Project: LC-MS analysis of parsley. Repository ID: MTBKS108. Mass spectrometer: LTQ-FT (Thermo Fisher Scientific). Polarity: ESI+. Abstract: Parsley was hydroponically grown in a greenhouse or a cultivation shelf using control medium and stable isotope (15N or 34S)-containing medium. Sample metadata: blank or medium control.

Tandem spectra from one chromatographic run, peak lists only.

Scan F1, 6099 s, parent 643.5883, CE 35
199.162(9), 225.113(14), 312.278(14), 329.349(10), 336.857(30), 340.271(11), 347.266(20), 357.220(14)
364.380(12), 370.738(18), 391.197(9), 392.127(15), 425.959(15), 453.497(11), 459.332(11), 485.290(16)
512.465(11), 522.897(12), 534.220(14), 542.330(15), 543.884(17), 544.667(10), 555.189(12), 556.407(36)
557.687(16), 564.980(9), 577.260(11), 582.558(23), 584.507(20), 586.083(12), 586.736(33), 598.699(18)
608.895(19), 617.024(13), 626.599(100), 627.537(59)

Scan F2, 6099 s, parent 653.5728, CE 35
189.082(9), 201.155(15), 215.078(7), 218.973(12), 265.188(9), 281.180(7), 317.118(8), 323.264(8)
333.249(8), 337.095(9), 353.335(7), 355.423(10), 369.153(10), 371.206(8), 373.146(13), 383.260(73)
389.420(23), 401.301(9), 421.346(8), 423.293(7), 435.299(8), 461.443(8), 479.329(11), 481.269(7)
537.353(7), 538.509(7), 548.822(8), 551.376(10), 565.454(8), 567.202(7), 579.541(21), 593.338(35)
595.434(27), 604.077(10), 617.574(17), 635.414(100)

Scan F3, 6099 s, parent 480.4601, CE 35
148.934(6), 171.152(8), 207.127(5), 219.982(9), 229.076(4), 248.230(10), 253.078(7), 277.262(5)
295.186(5), 307.186(8), 319.271(5), 337.279(6), 378.385(11), 380.780(13), 382.443(4), 392.315(5)
393.431(5), 403.270(10), 404.470(5), 406.385(15), 410.821(5), 413.227(5), 417.254(4), 418.135(6)
419.351(8), 420.449(48), 422.334(10), 423.277(10), 424.297(8), 434.363(12), 437.380(8), 444.407(5)
445.139(5), 449.138(6), 462.384(100), 463.307(39)

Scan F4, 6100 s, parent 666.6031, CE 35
202.966(9), 253.215(7), 278.294(11), 281.343(8), 309.201(13), 311.387(34), 319.262(6), 322.084(9)
335.066(8), 422.500(6), 443.185(9), 444.391(6), 449.994(11), 459.331(7), 494.126(12), 522.197(9)
556.939(6), 574.680(8), 578.697(9), 579.709(7), 585.558(14), 589.382(7), 591.737(6), 592.444(10)
604.527(10), 606.470(20), 607.604(10), 609.441(7), 610.372(19), 616.600(7), 630.452(20), 631.305(15)
635.347(7), 637.721(6), 648.506(100), 649.364(22)

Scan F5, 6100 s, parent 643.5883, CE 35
221.994(12), 223.085(8), 249.125(7), 264.196(7), 267.161(9), 298.294(20), 339.369(8), 363.382(7)
366.044(10), 376.391(7), 390.733(17), 448.792(8), 455.537(6), 456.386(13), 459.133(16), 472.836(12)
492.581(11), 514.373(7), 541.424(12), 544.570(9), 545.787(11), 556.465(16), 570.377(12), 581.187(8)
584.542(33), 586.338(15), 587.511(7), 595.347(25), 598.272(16), 599.717(12), 600.513(11), 608.508(7)
609.553(20), 612.959(8), 626.540(100), 627.413(25)

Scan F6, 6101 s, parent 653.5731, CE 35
201.035(12), 228.968(7), 297.240(7), 323.249(16), 349.253(9), 353.098(8), 355.122(18), 371.336(8)
373.037(7), 383.314(52), 389.361(9), 391.296(9), 401.314(15), 406.915(8), 439.177(11), 481.221(14)
509.211(9), 521.456(10), 523.467(11), 533.405(7), 535.411(11), 537.417(14), 549.527(8), 551.364(10)
553.168(7), 565.227(7), 573.484(7), 577.518(8), 579.441(15), 586.616(7), 593.381(21), 597.659(8)
607.605(10), 617.219(12), 634.563(11), 635.495(100)

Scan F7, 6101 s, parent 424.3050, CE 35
162.865(8), 174.060(3), 187.117(5), 193.803(17), 211.146(11), 217.151(5), 270.103(8), 277.321(8)
280.296(23), 292.110(7), 293.076(6), 305.337(15), 336.333(14), 362.410(22), 364.223(23), 365.371(9)
366.180(4), 368.196(21), 380.393(6), 386.375(8), 387.392(14), 391.044(7), 396.376(8), 406.221(100)
406.854(4), 409.376(14)

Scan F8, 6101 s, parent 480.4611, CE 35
194.974(12), 236.201(14), 249.172(9), 265.074(12), 273.145(10), 292.311(10), 304.266(9), 308.236(9)
310.992(12), 321.965(12), 337.896(10), 347.102(9), 352.033(14), 378.218(10), 379.282(12), 393.373(12)
395.002(9), 406.333(9), 410.253(10), 418.198(26), 419.300(10), 420.240(37), 421.285(21), 422.361(56)
424.490(10), 426.278(18), 429.203(9), 430.514(14), 434.333(27), 436.302(15), 437.143(11), 444.809(49)
448.934(28), 452.369(9), 462.195(100), 463.132(70)

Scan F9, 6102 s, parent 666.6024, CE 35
283.306(10), 309.355(8), 311.352(35), 336.309(6), 369.252(7), 415.456(10), 475.128(13), 476.377(8)
477.872(9), 506.129(11), 508.428(8), 517.599(6), 520.686(6), 536.458(5), 554.355(13), 568.903(7)
572.698(8), 578.358(8), 588.345(7), 592.389(19), 603.061(8), 606.037(15), 606.700(12), 608.721(12)
610.463(16), 617.398(9), 620.653(8), 621.668(7), 622.686(5), 630.663(6), 631.547(15), 632.500(8)
635.566(12), 640.164(5), 648.526(100), 649.808(9)

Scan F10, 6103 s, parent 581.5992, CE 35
235.102(13), 277.145(7), 311.225(7), 319.105(9), 335.192(12), 337.290(16), 349.152(8), 351.088(11)
377.287(14), 378.947(14), 381.219(8), 393.455(11), 395.142(11), 407.326(20), 421.405(9), 423.372(18)
437.373(8), 448.931(9), 449.547(16), 461.402(10), 463.185(15), 479.367(7), 481.320(10), 493.326(21)
503.261(15), 507.374(16), 518.970(12), 521.389(64), 523.317(28), 525.267(9), 534.958(8), 545.606(22)
550.401(25), 562.704(16), 563.431(100), 564.364(40)

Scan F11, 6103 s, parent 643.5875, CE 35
201.024(13), 212.911(9), 228.799(10), 266.997(11), 328.998(10), 337.358(12), 352.082(11), 357.223(16)
363.138(15), 375.440(11), 377.138(13), 387.816(13), 400.410(14), 413.203(22), 422.320(13), 431.223(10)
459.283(10), 489.529(10), 517.205(11), 518.491(9), 556.391(12), 557.530(15), 563.216(20), 566.790(12)
583.168(35), 584.348(28), 585.813(22), 586.758(46), 599.591(17), 600.624(23), 601.480(10), 609.228(23)
610.738(14), 626.514(100), 627.429(52), 628.361(14)

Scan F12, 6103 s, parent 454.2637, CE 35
147.105(7), 163.197(7), 220.918(6), 252.134(5), 256.250(6), 264.196(5), 293.144(5), 296.211(13)
309.382(10), 311.122(7), 326.183(5), 337.286(5), 344.292(5), 346.996(5), 352.248(10), 353.256(5)
366.151(26), 370.174(5), 380.271(7), 384.335(5), 387.137(5), 391.329(5), 392.374(6), 393.035(6)
394.264(37), 395.286(14), 396.141(13), 405.384(9), 408.084(19), 409.039(7), 410.402(8), 418.493(6)
423.219(17), 426.364(11), 436.143(100), 437.086(20)

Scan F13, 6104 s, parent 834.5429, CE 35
261.260(7), 313.293(51), 317.366(15), 327.351(4), 335.294(36), 339.071(4), 340.863(4), 353.221(5)
355.028(4), 360.070(7), 374.918(5), 420.387(4), 464.903(7), 465.545(6), 486.952(5), 539.290(40)
548.456(10), 561.321(21), 573.532(66), 591.271(79), 609.400(5), 636.644(4), 656.968(4), 663.347(5)
702.669(4), 745.428(7), 746.777(7), 749.503(7), 760.565(5), 774.622(10), 780.876(11), 781.520(14)
799.279(37), 815.983(18), 816.741(23), 817.350(100)

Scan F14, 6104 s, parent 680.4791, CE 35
606.408(22), 608.398(4), 620.406(5), 624.403(6), 661.827(13), 662.470(100), 663.517(3)

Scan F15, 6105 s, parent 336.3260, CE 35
106.923(5), 109.125(5), 123.036(10), 141.047(4), 147.146(6), 148.999(5), 151.115(14), 153.083(4)
162.169(6), 170.982(7), 178.966(5), 181.049(5), 192.963(19), 205.112(16), 207.093(7), 211.110(8)
231.108(21), 233.213(9), 234.889(29), 239.206(5), 246.308(8), 249.276(32), 260.188(10), 263.198(12)
275.275(22), 277.211(16), 279.137(100), 281.339(4), 291.284(14), 293.149(8), 295.278(4), 302.292(36)
309.233(10), 319.138(96), 320.383(69), 328.180(3)

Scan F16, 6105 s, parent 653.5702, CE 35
201.118(17), 215.014(10), 229.013(9), 233.016(10), 309.136(12), 319.098(10), 324.900(10), 363.323(9)
365.147(16), 371.192(13), 373.236(23), 379.273(13), 383.372(92), 389.408(25), 391.343(11), 393.441(17)
399.738(9), 401.252(38), 437.435(10), 439.471(13), 443.414(13), 451.433(9), 453.338(9), 465.208(21)
479.327(9), 495.064(9), 505.317(13), 523.444(20), 560.874(13), 565.529(30), 579.545(12), 593.381(30)
595.424(20), 607.238(11), 625.664(12), 635.361(100)

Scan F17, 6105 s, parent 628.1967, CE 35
227.093(6), 265.139(6), 279.269(6), 295.004(6), 318.073(9), 322.115(5), 361.409(17), 374.389(46)
375.208(100), 376.371(21), 391.335(13), 392.168(20), 393.262(38), 396.477(5), 415.171(6), 419.178(8)
421.881(6), 437.443(7), 468.480(5), 480.286(11), 485.553(5), 497.672(7), 501.468(7), 513.149(7)
527.333(18), 530.078(8), 537.144(6), 564.582(5), 567.649(16), 568.420(15), 569.420(5), 570.561(9)
581.455(10), 583.049(7), 609.403(77), 610.391(34)

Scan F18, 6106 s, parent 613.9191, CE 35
193.234(15), 237.205(14), 277.307(13), 279.121(10), 295.298(22), 323.079(12), 325.303(27), 337.273(15)
351.272(22), 353.307(10), 365.073(20), 367.142(25), 369.254(12), 381.176(18), 390.318(10), 407.385(10)
409.374(13), 421.449(13), 425.244(25), 439.271(14), 441.247(21), 451.436(12), 467.465(12), 511.249(10)
514.455(10), 521.040(10), 525.321(22), 539.174(13), 553.371(62), 555.328(26), 564.664(14), 569.565(11)
570.711(9), 578.334(15), 595.383(100), 596.346(33)

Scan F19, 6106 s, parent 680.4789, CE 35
606.447(15), 608.686(3), 620.617(3), 624.153(8), 662.350(100)

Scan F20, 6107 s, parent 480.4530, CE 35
169.026(7), 175.057(7), 205.956(6), 228.205(6), 233.114(7), 249.222(7), 267.808(8), 278.997(9)
300.240(10), 303.280(7), 323.326(6), 331.329(11), 347.173(17), 366.211(16), 369.347(11), 377.265(7)
391.356(17), 392.418(11), 393.391(9), 397.323(8), 406.437(18), 413.236(7), 418.205(16), 419.127(7)
420.377(41), 421.438(11), 422.351(19), 424.296(11), 433.396(7), 434.313(8), 435.300(7), 437.361(15)
447.956(6), 449.224(10), 462.163(79), 463.203(100)

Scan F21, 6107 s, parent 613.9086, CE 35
251.275(23), 253.226(9), 255.290(11), 277.143(9), 279.266(9), 281.062(13), 291.297(15), 293.309(10)
295.250(11), 301.196(10), 304.999(9), 325.286(17), 345.102(18), 351.201(8), 353.149(11), 365.111(16)
366.762(10), 369.280(15), 379.260(12), 383.449(10), 389.432(12), 395.155(14), 425.072(31), 439.372(18)
441.270(24), 451.277(11), 469.299(10), 481.046(20), 496.191(10), 499.167(11), 539.284(14), 553.373(33)
555.326(33), 594.862(21), 595.508(100), 596.524(24)

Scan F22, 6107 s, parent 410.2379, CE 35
155.964(6), 195.144(6), 202.112(16), 236.250(7), 241.248(6), 242.294(17), 252.978(17), 256.202(6)
273.173(8), 278.005(6), 294.269(14), 297.193(4), 321.191(13), 325.246(11), 351.921(13), 353.267(7)
364.126(16), 368.327(12), 369.262(11), 391.371(100), 392.418(26)

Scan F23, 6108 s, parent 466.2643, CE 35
149.150(6), 235.125(5), 262.273(4), 278.194(8), 279.141(4), 283.198(4), 294.203(7), 301.229(3)
309.197(4), 323.382(4), 364.358(7), 365.278(5), 366.343(4), 376.457(5), 378.236(12), 392.395(4)
405.224(4), 406.246(34), 407.284(16), 408.120(15), 414.080(5), 420.320(6), 421.092(4), 428.234(4)
430.458(7), 431.201(7), 436.188(7), 448.156(100), 449.246(14)

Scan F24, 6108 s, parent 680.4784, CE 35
550.382(4), 606.429(21), 608.521(3), 623.991(5), 661.840(22), 662.476(100)

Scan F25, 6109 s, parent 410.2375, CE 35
134.956(4), 149.161(5), 153.058(4), 157.119(5), 177.042(6), 179.876(4), 223.106(5), 236.122(6)
252.128(7), 265.258(4), 277.330(4), 280.908(10), 289.102(3), 297.076(15), 298.341(7), 308.151(7)
321.305(4), 322.179(11), 335.358(8), 336.397(10), 349.280(13), 350.269(3), 352.402(22), 363.421(14)
365.266(5), 367.255(6), 370.280(7), 378.135(11), 391.253(100), 392.299(79)

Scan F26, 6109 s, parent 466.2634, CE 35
171.185(5), 177.050(4), 200.063(4), 237.026(4), 248.135(4), 263.310(5), 268.055(6), 288.917(4)
305.186(4), 306.328(10), 308.190(4), 318.227(5), 322.141(10), 324.162(9), 337.231(10), 340.385(6)
347.228(6), 363.302(6), 377.288(6), 378.410(10), 381.336(4), 389.469(8), 391.417(5), 392.311(5)
401.290(5), 406.463(29), 408.389(27), 417.282(4), 421.259(8), 423.306(11), 429.280(4), 435.064(11)
447.491(45), 448.369(100), 449.136(12), 449.762(5)

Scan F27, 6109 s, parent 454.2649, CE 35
184.042(6), 224.079(6), 231.181(6), 234.197(6), 237.958(9), 272.048(6), 279.069(14), 280.035(8)
293.213(11), 294.325(14), 296.165(6), 308.193(7), 309.360(8), 313.229(7), 314.381(8), 321.098(11)
322.350(14), 348.358(16), 352.176(11), 365.244(11), 366.232(24), 376.156(12), 380.348(12), 382.445(9)
387.401(9), 394.305(31), 396.253(17), 397.456(12), 405.382(16), 407.849(9), 410.176(19), 419.390(15)
423.401(20), 426.283(7), 436.288(100), 437.301(6)

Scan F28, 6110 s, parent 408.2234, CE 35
186.091(14), 189.119(16), 196.073(23), 207.214(8), 220.049(14), 223.065(7), 227.011(11), 233.253(36)
237.121(16), 238.146(10), 263.302(24), 278.151(11), 279.281(32), 293.105(9), 302.229(14), 303.293(10)
306.204(28), 308.294(24), 309.358(22), 315.348(18), 319.006(14), 320.319(47), 326.303(12), 332.263(37)
346.863(11), 348.038(12), 349.296(100), 350.255(72), 351.071(17), 363.422(42), 372.454(32), 376.173(9)
377.165(8), 380.323(17), 389.808(99), 391.680(17)

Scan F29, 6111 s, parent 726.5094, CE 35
292.974(15), 313.009(12), 381.115(25), 382.117(14), 419.252(16), 423.333(21), 424.220(12), 429.490(12)
435.375(15), 464.801(19), 477.483(18), 479.045(11), 493.339(16), 495.039(17), 499.350(18), 507.749(22)
510.321(17), 552.901(12), 563.669(12), 596.505(20), 597.577(45), 625.627(12), 636.621(20), 638.538(16)
649.447(18), 663.511(14), 673.453(31), 680.311(16), 681.634(33), 690.620(42), 691.398(25), 694.968(50)
707.507(60), 708.375(100), 709.416(35), 710.133(17)

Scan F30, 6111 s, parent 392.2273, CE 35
128.127(4), 164.888(7), 193.058(6), 199.043(10), 204.197(5), 223.118(5), 237.229(4), 253.223(5)
280.053(4), 294.203(13), 297.053(6), 304.378(7), 305.269(4), 306.087(14), 330.347(5), 333.366(13)
334.309(51), 346.117(26), 348.351(11), 356.392(9), 374.113(100)

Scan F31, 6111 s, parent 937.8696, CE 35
285.189(72), 344.927(22), 358.924(12), 401.655(28), 402.261(35), 417.215(100), 431.091(72), 433.987(19)
447.127(11), 503.495(30), 539.419(16), 723.442(13), 739.433(17), 769.433(28), 777.434(59), 807.776(26)
813.712(12), 849.563(19), 879.801(45), 892.005(23), 905.279(43), 921.088(16), 921.953(12)

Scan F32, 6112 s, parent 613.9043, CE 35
226.241(7), 293.242(14), 295.163(9), 309.137(12), 315.253(7), 325.156(7), 337.300(7), 353.379(8)
363.178(8), 367.244(8), 369.255(7), 381.206(10), 383.293(8), 385.173(10), 439.458(11), 441.212(13)
455.397(8), 465.447(13), 481.413(7), 483.380(18), 493.348(8), 495.182(8), 511.607(7), 525.220(16)
539.419(16), 549.275(7), 551.441(7), 552.978(30), 554.263(12), 555.426(16), 564.330(8), 567.547(17)
569.624(10), 577.061(8), 595.441(100), 596.506(28)

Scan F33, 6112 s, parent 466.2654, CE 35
154.981(5), 169.184(8), 193.201(4), 203.118(8), 238.025(4), 252.130(4), 296.268(4), 301.175(5)
308.679(7), 334.259(4), 336.297(6), 346.043(7), 348.330(10), 351.752(6), 353.161(4), 356.220(4)
364.416(10), 378.447(8), 381.404(5), 386.428(3), 396.419(6), 402.851(4), 404.341(11), 406.101(26)
407.668(10), 408.356(13), 409.307(4), 412.944(7), 420.884(12), 429.504(11), 430.384(15), 431.097(9)
438.349(6), 447.704(27), 448.327(100), 449.376(15)

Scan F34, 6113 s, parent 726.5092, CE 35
362.237(9), 367.296(15), 380.308(11), 442.954(10), 451.675(9), 460.721(10), 461.396(11), 467.357(15)
494.866(10), 554.269(10), 558.289(9), 570.558(11), 580.498(18), 593.409(10), 594.480(11), 597.549(14)
598.196(11), 611.887(14), 621.248(21), 625.528(14), 628.121(13), 640.616(10), 647.444(30), 648.460(19)
658.951(19), 663.171(18), 666.077(11), 673.368(13), 676.970(9), 681.163(41), 682.373(28), 690.558(28)
691.421(20), 695.209(46), 708.506(100), 709.463(18)

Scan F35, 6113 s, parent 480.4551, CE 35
156.931(4), 168.987(7), 239.156(7), 253.245(5), 255.097(11), 265.132(7), 267.140(6), 281.727(5)
292.284(10), 295.135(5), 305.180(4), 335.307(6), 337.129(4), 350.364(5), 366.333(4), 391.327(5)
393.263(5), 403.303(5), 406.294(14), 418.232(8), 419.406(6), 422.263(12), 423.800(11), 425.515(5)
431.193(7), 433.520(10), 434.221(10), 435.223(9), 436.362(9), 444.438(16), 445.261(11), 449.356(13)
452.286(9), 462.314(100), 463.022(36), 463.672(5)

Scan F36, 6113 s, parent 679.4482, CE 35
604.811(3), 605.479(15), 619.219(5), 623.288(5), 661.328(100)

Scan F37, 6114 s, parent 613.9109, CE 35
253.273(17), 277.070(18), 282.303(15), 283.324(21), 293.133(10), 307.310(12), 309.163(17), 323.188(13)
341.252(11), 353.078(26), 363.384(12), 367.272(25), 381.381(14), 409.239(14), 425.438(12), 441.223(15)
445.539(14), 453.145(15), 467.414(15), 481.388(20), 483.179(16), 495.329(17), 497.080(13), 525.387(28)
526.659(10), 539.456(24), 546.561(13), 550.115(13), 553.388(26), 555.297(17), 563.547(11), 566.942(10)
569.469(25), 577.954(18), 595.480(100), 596.432(62)

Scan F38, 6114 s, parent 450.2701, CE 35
167.053(6), 172.194(6), 184.899(6), 190.831(7), 203.123(6), 214.899(18), 223.003(9), 227.207(6)
229.049(8), 231.942(7), 237.266(9), 251.025(10), 256.209(10), 261.104(9), 263.308(7), 291.113(7)
294.940(6), 320.223(7), 343.001(6), 362.383(31), 363.759(16), 372.184(6), 373.396(8), 391.319(29)
392.348(36), 398.872(6), 403.175(6), 406.411(18), 413.411(8), 414.352(8), 415.023(9), 418.315(7)
420.408(7), 431.825(49), 432.429(100), 433.054(35)

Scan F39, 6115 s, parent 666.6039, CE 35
263.222(10), 286.092(10), 297.246(13), 311.369(14), 336.394(9), 363.141(11), 369.223(13), 401.057(10)
407.330(12), 417.366(26), 419.232(16), 421.313(32), 423.397(13), 435.334(10), 445.210(11), 449.488(15)
463.235(12), 475.427(9), 481.329(11), 489.255(9), 495.433(9), 505.555(14), 509.310(27), 521.256(10)
537.245(18), 551.330(20), 565.345(21), 579.394(17), 593.437(14), 607.431(63), 609.522(15), 623.859(10)
625.407(68), 631.517(12), 642.574(12), 649.485(100)

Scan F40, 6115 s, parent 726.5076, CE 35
211.160(13), 365.440(12), 368.007(12), 403.386(17), 435.341(13), 449.347(10), 459.164(25), 467.160(23)
489.501(16), 505.236(9), 517.606(9), 533.607(9), 549.802(9), 550.660(12), 563.211(14), 566.006(11)
581.313(10), 594.544(9), 597.575(15), 608.580(10), 617.649(10), 625.630(17), 638.409(15), 641.697(11)
647.508(20), 665.977(23), 666.666(23), 673.219(16), 676.765(10), 677.455(19), 690.663(19), 691.465(25)
694.196(16), 695.393(27), 708.697(100), 709.630(15)
